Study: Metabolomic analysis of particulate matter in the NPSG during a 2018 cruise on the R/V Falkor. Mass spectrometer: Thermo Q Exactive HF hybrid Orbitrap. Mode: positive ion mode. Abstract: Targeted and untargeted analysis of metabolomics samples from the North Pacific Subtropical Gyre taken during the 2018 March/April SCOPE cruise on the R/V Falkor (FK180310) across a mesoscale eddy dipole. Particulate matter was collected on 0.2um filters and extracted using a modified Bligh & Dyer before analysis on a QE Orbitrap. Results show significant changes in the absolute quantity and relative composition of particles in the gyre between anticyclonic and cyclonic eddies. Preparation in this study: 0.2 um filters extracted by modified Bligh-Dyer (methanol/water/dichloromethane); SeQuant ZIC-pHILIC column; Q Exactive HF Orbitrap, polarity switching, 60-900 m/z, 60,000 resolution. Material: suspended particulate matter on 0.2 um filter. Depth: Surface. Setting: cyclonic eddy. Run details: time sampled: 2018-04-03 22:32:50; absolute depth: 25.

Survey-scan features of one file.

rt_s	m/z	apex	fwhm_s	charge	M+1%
338	208.133	5.6e4	7	-	-
338	436.254	2.0e5	218	-	-
338	213.149	1.8e5	439	-	-
338	271.154	1.7e5	470	-	-
338	424.254	1.3e5	156	-	-
338	450.270	1.3e5	370	-	-
338	434.239	1.1e5	427	-	-
338	271.190	1.0e5	332	-	-
338	382.207	1.0e5	16	-	-
338	329.196	9.9e4	153	-	-
338	300.181	9.2e4	335	-	-
338	101.080	8.6e4	64	-	-
338	355.174	7.9e4	6	-	-
338	292.212	7.7e4	12	-	-
338	448.291	6.9e4	15	-	-
338	113.071	6.8e4	5	-	-
338	82.053	6.4e4	6	-	-
339	352.197	2.0e5	293	-	-
339	360.201	1.7e5	77	-	-
339	285.170	1.6e5	429	-	-
339	267.121	1.1e5	381	-	-
339	242.150	1.1e5	23	-	-
339	253.105	9.0e4	49	-	-
339	343.212	8.9e4	9	-	-
339	278.211	8.9e4	21	-	-
339	363.221	8.4e4	106	-	-
339	466.302	7.7e4	7	-	-
339	230.175	7.5e4	24	-	-
339	184.097	7.5e4	8	-	-
339	193.155	6.8e4	7	-	-
340	274.165	2.3e5	468	-	-
340	276.196	2.3e5	484	-	-
340	244.155	1.9e5	454	-	-
340	320.171	1.9e5	438	-	-
340	269.138	1.9e5	401	-	-
340	335.190	1.1e5	271	-	-
340	231.123	1.0e5	436	-	-
340	311.147	1.0e5	247	-	-
340	183.077	9.0e4	12	-	-
340	247.167	8.6e4	129	-	-
340	327.142	7.7e4	25	-	-
340	284.149	7.6e4	44	-	-
340	214.107	7.4e4	7	-	-
340	182.154	7.4e4	6	-	-
340	141.054	7.2e4	12	-	-
340	143.107	6.2e4	5	-	-
341	120.093	2.7e5	20	-	-
341	257.138	1.9e5	470	-	-
341	374.217	1.7e5	68	-	-
341	364.197	1.6e5	422	-	-
341	422.239	1.3e5	161	-	-
341	118.154	1.2e5	15	-	-
341	494.296	1.2e5	71	-	-
341	411.989	1.1e5	113	-	-
341	167.143	1.0e5	37	-	-
341	448.254	1.0e5	369	-	-
341	122.071	9.3e4	111	-	-
341	227.393	9.1e4	15	-	-
341	399.199	9.0e4	35	-	-
341	259.154	8.5e4	17	-	-
341	221.154	8.2e4	15	-	-
341	169.069	6.6e4	13	-	-
342	302.160	1.7e5	444	-	-
342	118.019	1.2e5	7	-	-
342	152.057	1.1e5	30	-	-
342	315.180	1.1e5	400	-	-
342	289.165	1.0e5	167	-	-
342	462.270	9.6e4	12	-	-
342	103.956	8.8e4	132	-	-
342	98.060	6.8e4	5	-	-
342	321.210	6.2e4	5	-	-
343	118.419	2.3e5	15	-	-
343	117.756	2.3e5	15	-	-
343	87.094	2.1e5	20	-	-
343	310.186	1.3e5	398	-	-
343	258.170	9.8e4	36	-	-
343	454.265	9.5e4	26	-	-
343	362.181	8.5e4	21	-	-
343	167.118	7.3e4	16	-	-
343	232.118	6.9e4	9	-	-
343	161.132	6.4e4	13	-	-
344	292.139	1.2e5	274	-	-
344	432.259	1.1e5	303	-	-
344	237.112	8.8e4	7	-	-
344	84.081	7.8e4	12	-	-
344	102.128	7.6e4	6	-	-
344	200.128	7.3e4	17	-	-
344	365.236	6.8e4	8	-	-
345	241.154	1.3e5	429	-	-
345	354.212	8.8e4	59	-	-
346	176.139	2.5e5	16	-	-
346	266.223	1.4e5	479	-	-
346	126.105	1.3e5	22	-	-
346	179.143	8.9e4	403	-	-
346	234.077	8.4e4	27	-	-
346	480.281	7.6e4	5	-	-
346	137.060	6.0e4	5	-	-
347	368.228	2.6e5	401	-	-
347	142.086	7.4e4	18	-	-
347	235.165	6.1e4	6	-	-
